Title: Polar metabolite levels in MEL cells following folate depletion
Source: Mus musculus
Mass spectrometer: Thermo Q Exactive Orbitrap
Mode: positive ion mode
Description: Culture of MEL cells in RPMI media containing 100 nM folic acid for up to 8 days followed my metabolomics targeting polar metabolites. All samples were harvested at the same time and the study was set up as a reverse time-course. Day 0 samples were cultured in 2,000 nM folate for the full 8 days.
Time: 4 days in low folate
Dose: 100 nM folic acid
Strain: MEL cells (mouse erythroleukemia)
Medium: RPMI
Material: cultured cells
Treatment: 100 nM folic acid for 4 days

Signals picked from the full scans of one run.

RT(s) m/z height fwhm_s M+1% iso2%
510 292.025 7.5e4 9 - -
510 340.268 6.3e4 23 - -
512 284.197 6.5e5 62 17 -
512 276.051 5.6e5 13 9 -
512 141.006 1.6e5 16 - -
512 222.998 1.5e5 11 - -
512 218.042 1.1e5 11 - -
512 245.233 9.4e4 65 - -
512 246.073 8.6e4 14 - -
512 270.119 5.7e4 11 - -
512 143.004 5.4e4 9 - -
512 415.211 5.3e4 48 - -
513 348.140 2.6e5 14 6 -
513 330.129 1.3e5 17 8 -
514 260.171 5.7e5 11 - -
514 214.032 5.4e5 62 - -
514 174.087 3.4e5 14 - -
514 257.153 2.5e5 7 - -
514 147.076 2.4e5 18 - -
514 395.159 2.1e5 7 - -
514 285.083 1.6e5 13 - -
514 235.092 1.2e5 23 - -
514 90.055 1.1e5 18 - -
514 212.105 1.1e5 9 - -
514 352.117 1.1e5 15 - -
514 286.117 1.0e5 30 - -
514 252.118 9.9e4 8 - -
514 267.072 9.6e4 21 - -
514 140.995 7.7e4 9 - -
514 295.113 7.5e4 27 - -
514 244.118 7.2e4 16 - -
514 429.208 7.0e4 21 - -
514 358.233 6.8e4 28 - -
514 203.223 6.3e4 16 - -
515 405.197 1.9e5 10 7 -
516 401.214 5.1e5 23 14 -
516 350.101 3.3e5 9 18 -
516 258.044 3.0e5 8 - -
516 248.016 2.5e5 9 - -
516 375.198 2.4e5 23 13 -
516 207.061 2.1e5 21 - -
516 218.048 1.9e5 18 - -
516 236.113 1.6e5 14 - -
516 190.071 1.5e5 9 - -
516 137.046 1.4e5 25 - -
516 289.048 1.1e5 26 - -
516 280.065 1.0e5 9 - -
516 264.118 9.8e4 7 - -
516 213.094 8.7e4 16 - -
516 146.027 8.6e4 21 - -
516 160.181 7.0e4 65 - -
516 152.057 6.7e4 9 - -
516 355.368 6.1e4 9 - -
516 340.248 6.0e4 7 - -
516 282.118 5.8e4 9 - -
517 358.043 1.5e5 15 - -
517 286.076 1.1e5 8 - -
517 359.092 1.0e5 8 - -
518 322.106 5.4e5 9 12 -
518 191.066 4.3e5 18 - -
518 192.087 4.2e5 11 - -
518 247.092 3.1e5 14 - -
518 173.056 2.0e5 21 - -
518 346.124 1.8e5 10 - -
518 716.023 1.7e5 11 - -
518 156.984 1.3e5 16 - -
518 339.139 1.3e5 15 - -
518 219.097 1.2e5 14 - -
518 236.058 1.0e5 25 - -
518 314.084 1.0e5 11 - -
518 256.102 9.2e4 11 - -
518 714.027 9.1e4 9 - -
518 234.108 9.0e4 14 - -
518 194.010 8.6e4 14 - -
518 257.048 8.3e4 7 - -
518 439.218 6.8e4 14 - -
518 174.076 6.5e4 9 - -
518 296.023 6.3e4 9 - -
520 314.034 3.3e5 9 - -
520 313.983 2.6e5 10 19 -
520 265.139 2.2e5 15 - -
520 332.045 1.4e5 7 - -
520 309.094 8.2e4 14 - -
520 312.987 5.4e4 10 - -
521 175.043 7.5e5 16 - -
521 211.064 5.9e5 16 - -
521 337.160 4.5e5 14 - -
521 230.113 2.7e5 16 - -
521 144.029 2.6e5 16 - -
521 720.018 1.9e5 14 - -
521 219.061 1.5e5 11 - -
521 233.027 1.5e5 11 - -
521 191.103 1.4e5 14 - -
521 329.106 1.4e5 13 - -
521 248.113 1.2e5 14 - -
521 313.050 9.5e4 11 - -
521 345.002 8.9e4 16 - -
521 474.103 7.7e4 14 - -
521 147.048 7.1e4 9 - -
521 196.007 6.9e4 11 - -
521 731.997 6.9e4 9 - -
521 313.038 6.7e4 9 - -
521 290.002 6.7e4 11 - -
521 291.999 6.3e4 7 - -
521 288.055 6.3e4 7 - -
521 392.011 5.3e4 9 - -
522 330.102 6.7e5 14 11 -
522 408.079 6.6e4 9 - -
523 360.140 3.9e5 14 16 -
523 320.081 7.2e4 7 - -
523 333.150 6.2e4 9 - -
523 128.071 5.9e4 9 - -
523 270.064 5.8e4 7 - -
525 228.071 6.6e5 14 - -
525 301.074 5.3e5 11 - -
525 224.093 4.7e5 11 - -
525 181.037 3.6e5 14 - -
525 344.041 2.9e5 11 - -
525 718.021 2.6e5 18 - -
525 144.065 2.4e5 18 - -
525 552.060 2.3e5 11 - -
525 311.090 2.1e5 10 - -
525 154.980 1.7e5 18 - -
525 380.048 1.4e5 10 - -
525 157.013 1.4e5 11 - -
525 339.047 1.4e5 9 - -
525 240.142 1.4e5 18 - -
525 656.068 1.3e5 9 - -
525 343.005 1.3e5 15 - -
525 168.961 1.3e5 16 - -
525 129.018 1.3e5 11 - -
525 212.065 1.3e5 11 - -
525 398.109 1.2e5 9 - -
525 328.113 1.1e5 7 - -
525 386.146 1.0e5 8 - -
525 663.454 1.0e5 30 - -
525 414.178 9.1e4 5 - -
525 341.044 9.1e4 11 - -
525 337.050 8.0e4 5 - -
525 430.229 7.9e4 7 - -
525 275.135 7.4e4 16 - -
525 338.163 7.2e4 11 - -
525 341.008 7.2e4 11 - -
525 373.208 6.7e4 5 - -
525 465.061 6.3e4 7 - -
525 306.029 5.7e4 5 - -
525 530.293 5.4e4 16 - -
526 269.976 1.4e5 9 - -
527 721.054 8.0e5 14 - -
527 162.076 7.9e5 11 - -
527 292.102 7.4e5 12 - -
527 122.027 7.2e5 14 - -
527 85.028 7.0e5 7 - -
527 332.146 6.0e5 15 - -
527 308.091 5.7e5 22 - -
527 127.039 5.5e5 9 - -
527 163.060 4.5e5 7 - -
527 395.047 4.0e5 9 - -
527 79.229 3.4e5 14 - -
527 605.061 3.3e5 9 - -
527 660.063 2.8e5 11 - -
527 79.007 2.8e5 11 - -
527 79.451 2.8e5 14 - -
527 79.006 1.8e5 16 - -
527 311.108 1.6e5 3 - -
527 310.310 1.2e5 3 - -
527 347.000 9.8e4 5 - -
527 366.132 8.8e4 7 - -
529 316.055 6.2e5 10 15 51
529 330.139 4.9e5 11 - -
530 503.051 6.2e5 9 - -
530 466.057 4.1e5 7 - -
530 383.115 4.1e5 6 - -
530 107.065 3.9e5 9 - -
530 270.110 3.7e5 7 - -
530 495.062 3.4e5 11 - -
530 358.170 3.4e5 6 - -
530 553.059 3.4e5 11 - -
530 152.983 3.2e5 18 - -
530 662.059 2.2e5 11 - -
530 447.050 2.2e5 7 - -
530 402.094 1.6e5 5 - -
530 78.785 1.5e5 14 - -
531 414.064 3.7e5 7 - -
531 518.039 3.0e5 10 - -
532 258.062 6.2e5 10 - -
532 385.154 5.4e5 9 - -
532 269.595 5.3e5 7 55 -
532 401.638 5.2e5 7 - -
532 304.586 5.2e5 10 - -
532 71.072 5.1e5 16 - -
532 549.136 4.8e5 7 - -
532 468.141 4.0e5 5 - -
532 457.140 3.4e5 7 - -
532 318.077 3.3e5 5 - -
532 412.117 3.2e5 7 - -
532 524.135 3.0e5 9 - -
533 388.079 2.3e5 9 - -
534 469.198 7.0e5 7 - -
534 627.172 5.8e5 9 - -
534 530.191 4.4e5 7 - -
534 457.125 4.0e5 9 - -
534 769.122 4.0e5 11 - -
534 398.158 3.4e5 14 - -
534 454.144 2.1e5 9 - -
535 522.202 6.7e5 8 - -
536 257.995 6.9e5 9 - -
536 258.071 5.9e5 9 - -
536 398.147 5.5e5 7 56 -
536 258.019 3.2e5 12 - -
536 240.099 3.2e5 11 - -
536 389.179 2.4e5 10 - -
538 343.076 2.7e5 7 - -
538 384.065 2.7e5 9 - -
539 277.083 7.4e5 9 - -
539 396.157 5.7e5 12 - -
539 258.063 5.5e5 10 - -
539 258.148 5.0e5 5 - -
539 135.095 4.7e5 14 - -
539 166.063 4.5e5 16 - -
539 258.160 4.0e5 10 - -
539 182.165 3.2e5 25 - -
539 420.318 2.5e5 11 - -
541 386.168 7.3e5 9 23 -
541 258.140 6.6e5 16 - -
541 302.063 3.4e5 11 - -
541 97.991 2.9e5 25 - -
541 126.103 2.7e5 18 - -
541 321.106 2.5e5 12 - -
542 298.064 2.2e5 9 - -
542 333.086 1.0e5 16 - -
543 158.165 4.6e5 27 - -
543 256.197 3.3e5 7 - -
543 91.052 3.1e5 9 - -
543 154.047 3.0e5 7 - -
543 260.044 2.8e5 5 - -
543 132.015 2.2e5 11 - -
544 343.153 4.7e5 16 - -
544 468.141 9.8e4 7 - -
546 194.077 5.7e5 14 - -
546 83.060 4.1e5 14 - -
546 214.091 4.1e5 23 - -
546 405.209 3.5e5 16 20 -
546 194.084 3.5e5 23 - -
546 128.107 2.8e5 27 - -
546 102.128 2.3e5 32 - -
546 427.389 1.3e5 9 - -
546 340.153 1.2e5 7 - -
546 297.092 9.9e4 9 - -
546 329.004 9.8e4 9 - -
546 317.192 9.3e4 5 - -
546 369.127 9.2e4 9 - -
546 370.196 8.8e4 5 - -
546 402.160 7.8e4 7 - -
546 318.077 7.3e4 9 - -
548 203.053 6.4e5 11 - -
548 230.096 6.4e5 14 - -
548 232.042 3.6e5 9 - -
548 214.032 3.5e5 9 - -
548 276.196 3.3e5 22 - -
548 114.091 2.7e5 27 - -
548 697.144 2.5e5 11 - -
548 234.077 2.5e5 9 - -
548 307.026 1.7e5 9 - -
548 284.079 1.5e5 14 - -
548 364.702 1.4e5 11 50 -
548 399.187 1.1e5 9 - -
548 351.069 8.1e4 5 - -
548 414.064 8.0e4 7 - -
548 500.178 7.9e4 7 - -
548 361.208 7.3e4 5 - -
548 372.238 6.3e4 7 - -
548 258.184 6.3e4 5 - -
548 524.136 6.2e4 7 - -
548 358.979 5.7e4 7 - -
549 335.094 2.0e5 10 - -
549 342.072 9.9e4 7 - -
550 320.090 7.8e5 11 10 -
550 370.052 4.1e5 10 - -
550 338.341 3.7e5 22 30 -
550 157.134 3.4e5 27 - -
550 180.087 2.7e5 11 - -
550 210.196 2.6e5 23 - -
550 383.399 2.2e5 16 - -
550 309.129 1.9e5 8 - -
550 141.139 1.8e5 18 - -
550 208.045 1.8e5 27 - -
550 398.110 1.6e5 11 - -
550 469.070 1.6e5 10 - -
550 139.050 1.6e5 14 - -
550 241.154 1.4e5 9 - -
550 339.264 1.4e5 14 - -
550 431.384 1.4e5 14 40 -
550 87.092 1.4e5 18 - -
550 252.144 1.1e5 14 - -
550 122.027 1.1e5 11 - -
550 384.403 1.1e5 7 - -
550 258.075 9.3e4 7 - -
550 386.146 9.1e4 7 - -
550 328.186 9.0e4 9 - -
550 460.269 8.1e4 14 - -
550 313.175 7.9e4 5 - -
550 256.175 7.7e4 5 - -
550 352.321 7.5e4 7 - -
550 322.107 7.4e4 11 - -
550 344.228 7.2e4 5 - -
550 409.183 6.9e4 25 - -
550 444.308 6.7e4 11 - -
550 308.185 6.6e4 5 - -
550 297.057 6.5e4 9 - -
550 472.240 6.4e4 9 - -
550 310.086 6.0e4 5 - -
550 361.135 5.7e4 7 - -
551 377.203 2.2e5 14 26 -
551 329.145 2.1e5 25 29 -
551 378.150 8.1e4 11 - -
551 423.732 7.2e4 9 - -
551 428.275 6.6e4 11 - -
552 170.058 6.7e5 14 - -
552 73.789 6.5e5 9 - -
552 149.023 4.5e5 54 - -
552 261.108 4.2e5 11 12 -
552 190.107 3.8e5 20 - -
552 194.118 2.9e5 18 - -
552 172.116 2.8e5 32 - -
552 284.196 2.2e5 18 - -
552 253.103 1.9e5 10 - -
552 470.261 1.8e5 9 - -
552 163.054 1.8e5 9 - -
552 426.047 1.5e5 8 - -
552 257.974 1.5e5 5 - -
552 467.136 6.3e4 7 - -
552 471.230 6.0e4 11 - -
552 277.180 5.9e4 7 - -
552 275.135 5.8e4 7 - -
552 301.074 5.7e4 7 - -
552 358.047 5.7e4 7 - -
552 358.201 5.5e4 7 - -
553 465.105 6.6e4 10 - -
555 136.062 6.5e5 20 - -
555 209.077 5.5e5 32 - -
555 159.149 4.3e5 23 - -
555 202.180 4.0e5 32 - -
555 154.044 2.8e5 20 - -
555 428.036 2.7e5 13 7 -
555 132.102 2.6e5 25 - -
555 82.014 2.4e5 18 - -
555 226.180 2.3e5 25 - -
555 273.253 2.3e5 14 - -
555 694.126 2.2e5 9 - -
555 233.113 1.9e5 14 - -
555 190.034 1.9e5 25 - -
555 436.342 1.8e5 14 - -
555 199.180 1.6e5 30 - -
555 141.006 1.5e5 9 - -
555 214.180 1.5e5 14 - -
555 162.076 1.4e5 11 - -
555 353.120 1.3e5 23 7 -
555 168.138 1.3e5 14 - -
555 334.064 1.2e5 7 - -
555 297.084 1.2e5 20 - -
555 175.043 1.2e5 9 - -
555 156.029 1.1e5 9 - -
555 468.388 1.0e5 7 - -
555 279.118 8.1e4 7 - -
555 384.548 7.9e4 7 - -
555 432.238 6.4e4 7 - -
555 288.118 6.4e4 7 - -
555 488.357 6.4e4 9 - -
555 482.405 6.1e4 16 - -
555 378.123 6.1e4 9 - -
555 374.215 5.7e4 11 - -
555 295.101 5.6e4 11 - -
556 542.068 7.9e5 11 22 -
556 358.164 1.7e5 10 - -
556 524.057 1.4e5 9 - -
556 367.150 1.2e5 14 - -
557 309.048 5.7e5 9 - -
557 235.634 4.7e5 11 - -
557 73.902 3.9e5 16 - -
557 189.123 3.6e5 14 - -
557 225.072 3.5e5 30 - -
557 185.032 2.6e5 14 - -
557 278.032 2.2e5 9 - -
557 350.121 1.3e5 16 - -
557 379.072 1.1e5 7 - -
557 148.097 1.1e5 11 - -
557 252.108 1.0e5 7 - -
557 296.043 9.4e4 7 - -
557 272.053 9.4e4 7 - -
557 335.063 9.0e4 9 - -
557 279.093 7.0e4 7 - -
557 384.077 6.8e4 7 - -
557 331.142 6.7e4 11 - -
557 437.187 6.5e4 7 - -
557 424.570 6.3e4 7 - -
557 322.087 6.0e4 5 - -
558 277.199 1.0e5 9 - -
558 394.352 7.1e4 14 - -
559 210.061 5.8e5 36 - -
